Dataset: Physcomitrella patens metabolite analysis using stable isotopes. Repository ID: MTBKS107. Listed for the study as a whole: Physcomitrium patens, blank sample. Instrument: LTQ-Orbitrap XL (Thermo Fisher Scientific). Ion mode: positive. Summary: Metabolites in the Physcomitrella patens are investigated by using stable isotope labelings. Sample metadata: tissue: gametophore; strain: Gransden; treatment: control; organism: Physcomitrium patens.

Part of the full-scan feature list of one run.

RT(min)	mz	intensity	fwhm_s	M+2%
9.90	566.165	2.5e4	10	-
9.90	982.330	2.1e4	9	-
9.90	131.034	1.8e4	7	-
9.94	406.146	1.3e5	10	-
10.03	107.070	5.8e4	10	-
10.07	175.024	1.4e5	10	-
10.07	124.097	6.8e4	8	-
10.07	121.050	1.5e4	13	-
10.11	107.070	1.4e5	10	-
10.11	287.980	8.0e4	15	-
10.11	256.129	7.8e4	13	-
10.11	437.973	4.6e4	13	-
10.11	438.981	3.1e4	10	-
10.11	215.016	2.8e4	15	-
10.11	147.029	2.5e4	15	-
10.11	262.998	2.3e4	15	-
10.11	309.022	1.9e4	15	-
10.11	409.019	1.7e4	10	-
10.11	279.074	1.4e4	13	-
10.15	337.975	9.3e4	15	-
10.15	278.573	8.7e4	15	-
10.15	291.951	4.0e4	15	-
10.15	242.982	2.7e4	18	-
10.15	152.128	1.5e4	18	-
10.20	158.961	1.2e5	10	-
10.20	191.954	9.8e4	10	-
10.20	130.050	8.2e4	10	-
10.20	237.977	4.9e4	74	-
10.20	111.020	4.5e4	10	-
10.20	184.986	4.2e4	10	-
10.20	265.972	3.8e4	18	-
10.20	112.018	1.9e4	8	-
10.20	135.945	1.4e4	10	-
10.24	182.985	1.1e5	32	-
10.24	171.149	9.3e4	13	-
10.24	158.003	7.7e4	57	-
10.24	195.088	7.0e4	81	-
10.24	276.101	3.4e4	34	-
10.28	680.224	1.5e4	16	-
10.33	130.050	1.1e5	24	-
